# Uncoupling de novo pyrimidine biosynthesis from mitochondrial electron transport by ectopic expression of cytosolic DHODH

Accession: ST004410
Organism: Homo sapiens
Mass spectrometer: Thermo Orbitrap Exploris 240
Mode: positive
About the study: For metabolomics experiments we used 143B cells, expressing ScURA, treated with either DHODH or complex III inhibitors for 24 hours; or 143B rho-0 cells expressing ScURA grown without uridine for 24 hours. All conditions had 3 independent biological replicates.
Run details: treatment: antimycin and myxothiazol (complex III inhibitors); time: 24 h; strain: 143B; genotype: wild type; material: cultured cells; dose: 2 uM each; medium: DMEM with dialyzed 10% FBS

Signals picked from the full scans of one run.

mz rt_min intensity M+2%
332.562 7.68 1.4e6 -
148.080 7.70 2.1e7 -
101.071 7.70 3.8e6 -
123.055 7.71 1.5e6 -
147.076 7.74 2.1e8 -
131.053 7.76 2.2e6 -
185.076 7.78 3.0e7 -
262.051 7.78 1.4e7 4
104.071 7.79 4.9e6 -
308.091 7.81 7.5e7 4
491.157 7.82 6.5e6 4
106.050 7.82 1.9e6 -
513.139 7.82 1.7e6 -
102.055 7.84 1.8e6 -
190.071 7.87 1.9e6 -
100.076 7.88 2.4e6 -
185.077 7.91 3.0e7 -
149.064 7.93 6.2e6 -
216.063 7.93 4.8e6 -
399.129 7.93 2.9e6 -
148.060 7.95 1.1e8 1
185.076 7.95 4.6e7 -
106.050 7.95 1.1e7 -
102.055 7.95 3.5e6 -
100.076 7.95 2.7e6 -
184.083 7.95 1.8e6 -
184.067 7.96 7.1e6 -
184.065 7.96 1.9e6 -
184.073 7.99 1.1e9 1
106.050 7.99 9.7e6 -
395.161 7.99 4.7e6 5
76.039 7.99 1.7e6 -
125.000 7.99 1.4e6 -
185.071 8.01 3.7e6 -
184.068 8.02 9.6e6 -
184.080 8.02 2.6e6 -
184.082 8.02 2.0e6 -
367.139 8.04 1.9e8 2
184.078 8.05 8.3e6 -
550.206 8.05 5.7e6 -
159.076 8.05 4.8e6 -
206.055 8.05 2.9e6 -
389.121 8.05 1.8e6 -
184.077 8.07 6.5e6 -
427.106 8.07 4.4e6 4
186.078 8.11 4.6e6 -
359.169 8.13 1.4e6 -
176.103 8.15 4.9e7 1
159.076 8.15 2.0e7 -
198.085 8.16 1.9e6 -
177.106 8.18 3.6e6 -
842.035 8.18 2.8e6 -
777.110 8.18 2.0e6 -
160.080 8.21 1.3e6 34
777.187 8.22 1.6e6 -
777.264 8.22 1.3e6 -
399.145 8.24 1.3e7 4
245.113 8.24 1.6e6 -
104.107 8.27 8.6e6 -
134.045 8.27 2.0e6 -
841.701 8.30 3.0e6 -
476.161 8.32 1.3e6 -
104.107 8.33 1.6e7 -
490.177 8.33 1.7e6 -
315.080 8.33 1.5e6 -
365.106 8.36 5.3e6 3
841.868 8.38 3.4e6 -
842.119 8.38 1.8e6 -
104.107 8.39 2.0e7 -
293.098 8.39 3.0e6 -
343.124 8.41 2.8e6 -
360.150 8.41 2.3e6 -
841.618 8.41 2.1e6 -
388.181 8.42 3.3e6 -
325.113 8.42 1.7e6 -
265.112 8.44 1.1e7 5
185.077 8.47 2.1e6 -
630.071 8.47 1.4e6 6
777.032 8.47 1.4e6 -
608.089 8.49 1.3e7 5
841.785 8.49 3.6e6 -
171.113 8.49 2.0e6 -
625.116 8.49 1.5e6 6
842.202 8.49 1.3e6 -
204.087 8.50 8.8e6 -
194.084 8.50 2.5e6 -
100.076 8.52 2.6e6 -
204.087 8.56 1.1e7 1
186.076 8.56 6.8e6 -
277.139 8.60 2.9e6 -
428.037 8.60 2.4e6 3
416.861 8.69 3.6e6 -
176.971 8.83 1.6e6 -
144.982 8.85 2.7e6 -
98.984 8.91 1.7e6 -
176.971 8.92 2.0e6 -
74.096 8.96 1.9e6 -
223.075 9.02 1.6e6 5
177.051 9.19 8.8e6 -
134.045 9.19 5.7e6 -
74.096 9.22 2.5e6 -
212.095 9.25 1.0e7 -
508.003 9.28 2.5e7 3
194.085 9.28 1.6e6 -
529.973 9.28 1.5e6 12
242.642 9.30 6.2e6 -
529.985 9.31 1.6e6 -
134.045 9.33 1.3e7 -
159.040 9.33 1.8e6 -
74.096 9.36 2.6e6 -
177.050 9.38 2.3e7 1
134.045 9.38 1.5e7 1
199.032 9.41 5.0e6 1
104.071 9.42 2.1e6 -
277.103 9.47 2.2e6 -
74.096 9.53 2.6e6 -
74.096 9.61 3.0e6 -
171.113 9.61 1.7e6 -
613.159 9.67 1.8e6 7
194.085 9.74 1.4e6 -
74.096 9.75 2.9e6 -
74.096 10.00 3.4e6 -
194.085 10.02 1.4e6 -
74.096 10.11 3.3e6 -
171.113 10.11 1.6e6 -
137.071 10.17 5.0e6 -
74.096 10.21 3.5e6 -
369.250 10.21 1.9e6 -
74.096 10.30 4.0e6 -
104.071 10.30 1.7e6 -
306.093 10.31 1.3e7 2
328.075 10.31 4.4e6 2
633.161 10.31 1.9e6 5
351.151 10.33 2.8e6 -
263.087 10.33 1.9e6 -
171.113 10.36 1.7e6 -
137.071 10.38 1.3e7 -
156.077 10.44 6.4e6 -
133.097 10.44 4.8e6 -
116.071 10.44 1.7e6 -
116.071 10.52 3.2e6 -
137.071 10.53 1.3e7 -
133.097 10.53 9.2e6 -
156.077 10.55 7.0e6 -
115.087 10.55 1.3e6 -
212.095 10.66 9.5e6 -
523.998 10.66 5.9e6 3
74.096 10.66 4.1e6 -
137.071 10.77 2.0e7 -
74.096 10.81 4.1e6 -
137.071 10.83 1.7e7 -
100.076 10.91 2.6e6 -
137.071 10.94 1.5e7 -
74.096 10.95 4.0e6 -
246.181 11.03 1.7e6 -
176.971 11.08 1.6e6 -
212.095 11.16 9.1e6 -
156.077 11.20 9.5e6 -
74.096 11.22 4.5e6 -
147.113 11.27 1.7e7 1
358.201 11.27 2.6e6 4
130.086 11.27 2.5e6 -
194.084 11.27 2.0e6 -
212.095 11.33 1.2e7 5
100.076 11.34 2.6e6 -
176.971 11.34 2.1e6 -
176.971 11.41 2.7e6 -
171.113 11.42 1.6e6 -
74.096 11.45 4.5e6 -
74.096 11.61 4.5e6 -
176.971 11.62 3.7e6 -
171.113 11.67 1.5e6 -
176.971 11.72 4.0e6 -
74.096 11.73 4.9e6 -
198.953 11.78 1.5e6 -
74.096 11.80 5.1e6 -
176.971 11.81 4.2e6 -
176.971 11.87 4.6e6 -
74.096 11.92 4.5e6 -
74.096 11.97 5.1e6 -
171.113 11.97 1.5e6 -
100.076 12.01 2.6e6 -
176.971 12.08 5.0e6 -
198.953 12.09 1.6e6 -
176.971 12.15 5.0e6 -
176.971 12.22 5.3e6 -
171.113 12.22 1.5e6 -
198.953 12.23 1.5e6 -
74.096 12.30 4.7e6 -
100.076 12.33 2.6e6 -
198.953 12.34 1.6e6 -
171.113 12.45 1.5e6 -
198.953 12.47 1.6e6 -
176.971 12.59 6.2e6 -
74.096 12.61 5.1e6 -
171.113 12.61 1.4e6 -
171.113 12.72 1.5e6 -
198.953 12.75 1.7e6 -
176.971 12.76 6.1e6 -
74.096 12.83 5.0e6 -
198.953 12.94 1.6e6 -
194.084 12.94 1.5e6 -
198.953 13.00 1.6e6 -
198.953 13.05 1.7e6 -
100.076 13.08 2.8e6 -
171.113 13.11 1.6e6 -
198.953 13.12 1.7e6 -
74.096 13.14 5.0e6 -
176.971 13.16 6.5e6 -
352.935 13.16 4.5e6 -
276.196 13.25 1.6e6 -
198.953 13.28 1.8e6 -
74.096 13.31 4.9e6 -
100.076 13.31 2.7e6 -
194.084 13.31 1.5e6 -
100.076 13.39 2.7e6 -
176.971 13.53 6.7e6 -
74.096 13.53 4.7e6 -
74.096 13.61 4.5e6 -
171.113 13.62 1.5e6 -
100.076 13.70 2.7e6 -
171.113 13.73 1.5e6 -
194.084 13.73 1.5e6 -
74.096 13.80 4.3e6 -
198.953 13.80 2.0e6 -
176.971 13.83 6.5e6 -
74.096 13.83 4.1e6 -
171.113 13.87 1.5e6 -
176.971 13.89 6.5e6 -
374.917 13.89 1.7e6 3
176.971 13.95 6.4e6 -
100.076 13.97 2.8e6 -
198.953 13.98 2.2e6 -
396.899 14.01 1.4e6 3
220.935 14.05 2.5e6 -
128.953 14.05 1.4e6 -
242.917 14.06 1.9e6 -
264.899 14.06 1.5e6 -
128.953 14.09 3.3e6 -
62.982 14.12 1.6e6 -
128.953 14.25 1.1e8 -
62.982 14.39 2.9e7 -
314.903 14.42 6.9e6 -
420.867 14.42 4.8e6 -
687.802 14.42 2.0e6 -
729.794 14.42 1.6e6 -
447.850 14.44 2.3e6 -
711.757 14.44 1.4e6 -
716.830 14.45 1.0e7 5
760.794 14.45 3.7e6 -
884.794 14.45 3.6e6 -
236.922 14.45 2.4e6 -
625.788 14.45 1.8e6 -
771.784 14.45 1.5e6 -
553.814 14.45 1.4e6 -
811.803 14.47 4.6e6 -
791.794 14.47 2.9e6 -
718.803 14.47 2.4e6 -
864.785 14.47 2.4e6 -
654.829 14.48 1.4e7 -
380.900 14.48 6.0e6 -
842.803 14.48 3.0e6 -
398.885 14.50 4.7e6 6
581.838 14.50 3.3e6 -
674.838 14.50 3.1e6 -
782.775 14.50 2.9e6 -
601.847 14.50 2.3e6 -
833.785 14.50 2.1e6 -
603.820 14.50 2.1e6 -
645.811 14.50 1.8e6 -
539.847 14.50 1.6e6 -
128.953 14.51 1.9e8 -
274.910 14.51 1.5e8 1
380.874 14.51 5.6e7 -
446.846 14.51 4.8e7 -
424.864 14.51 3.1e7 -
552.811 14.51 2.4e7 -
530.829 14.51 1.4e7 4
208.938 14.51 1.2e7 -
614.811 14.51 1.1e7 -
636.793 14.51 9.1e6 -
698.793 14.51 7.7e6 -
822.794 14.51 5.9e6 -
665.820 14.51 3.7e6 -
643.838 14.51 3.5e6 -
623.829 14.51 3.5e6 -
764.739 14.51 3.2e6 -
612.838 14.51 3.2e6 -
656.802 14.51 1.9e6 -
742.757 14.51 1.8e6 -
826.739 14.51 1.8e6 -
550.838 14.51 1.8e6 -
802.785 14.51 1.8e6 -
382.879 14.51 1.4e6 -
448.850 14.51 1.4e6 -
234.918 14.53 1.6e8 -
340.882 14.53 8.8e7 2
62.982 14.53 3.3e7 -
318.900 14.53 3.1e7 2
402.882 14.53 2.7e7 3
486.864 14.53 1.8e7 4
570.847 14.53 1.6e7 -
592.829 14.53 1.3e7 -
358.893 14.53 1.2e7 -
676.811 14.53 1.1e7 4
548.865 14.53 1.1e7 -
464.883 14.53 1.0e7 -
526.883 14.53 9.9e6 5
658.775 14.53 7.9e6 4
769.812 14.53 4.8e6 -
780.803 14.53 4.5e6 -
696.820 14.53 4.4e6 -
853.794 14.53 4.1e6 -
694.848 14.53 3.9e6 -
698.768 14.53 2.5e6 -
541.819 14.53 2.3e6 -
778.830 14.53 2.2e6 -
561.829 14.53 1.9e6 -
678.770 14.53 1.5e6 -
895.785 14.53 1.3e6 -
168.946 14.54 6.7e7 -
508.847 14.54 1.5e7 4
727.821 14.54 5.0e6 -
685.830 14.54 4.7e6 -
707.811 14.54 3.4e6 -
610.865 14.54 3.3e6 -
634.820 14.54 3.0e6 -
605.793 14.54 1.6e6 -
464.857 14.54 1.5e6 -
875.776 14.54 1.4e6 -
128.953 14.56 1.9e8 -
62.982 14.56 3.3e7 -
632.847 14.56 1.3e7 -
252.928 14.56 1.1e7 3
738.812 14.56 8.3e6 -
592.804 14.56 8.0e6 -
800.812 14.56 7.9e6 -
296.918 14.56 6.9e6 -
758.821 14.56 3.7e6 -
749.803 14.56 2.7e6 -
64.016 14.56 2.1e6 -
381.878 14.56 2.1e6 -
844.776 14.56 1.9e6 -
813.776 14.56 1.6e6 -
234.910 14.56 1.4e6 -
486.839 14.58 2.6e7 3
720.775 14.58 3.8e6 6
354.895 14.58 3.3e6 -
804.757 14.58 2.6e6 -
667.793 14.59 1.6e6 -
425.868 14.61 1.6e6 -
184.920 14.64 3.1e6 -
144.927 14.68 2.1e7 -
568.785 14.68 3.7e6 7
160.901 14.68 2.8e6 -
524.821 14.68 2.7e6 7
608.803 14.68 2.3e6 -
546.803 14.68 2.0e6 -
630.785 14.68 1.7e6 -
692.786 14.68 1.6e6 -
608.778 14.68 1.6e6 -
144.927 14.70 3.0e7 -
62.982 14.70 1.7e7 -
356.856 14.70 1.6e7 9
396.848 14.70 1.2e7 6
462.820 14.70 7.8e6 6
440.838 14.70 4.7e6 9
502.813 14.70 4.4e6 -
502.839 14.70 3.1e6 7
586.821 14.70 2.4e6 6
670.804 14.70 2.4e6 -
564.839 14.70 2.3e6 -
480.857 14.70 2.2e6 -
648.822 14.70 2.1e6 -
732.804 14.70 1.5e6 -
250.892 14.71 3.4e7 7
290.884 14.71 2.9e7 7
334.874 14.71 6.9e6 8
418.856 14.71 4.5e6 5
542.857 14.71 2.2e6 -
584.759 14.71 1.6e6 -
184.920 14.73 1.7e7 8
412.822 14.73 4.5e6 14
478.794 14.73 3.3e6 17
268.902 14.73 3.0e6 -
224.912 14.73 2.9e6 -
456.812 14.73 1.9e6 17
128.956 14.73 1.9e6 -
518.787 14.73 1.7e6 -
518.813 14.73 1.4e6 -
144.927 14.75 3.7e7 8
78.956 14.75 9.6e6 -
372.830 14.75 6.6e6 17
350.848 14.75 4.1e6 13
162.899 14.75 3.4e6 -
176.875 14.75 2.8e6 -
160.901 14.76 2.5e7 -
306.858 14.76 1.2e7 14
434.830 14.76 2.1e6 -
494.768 14.76 1.7e6 -
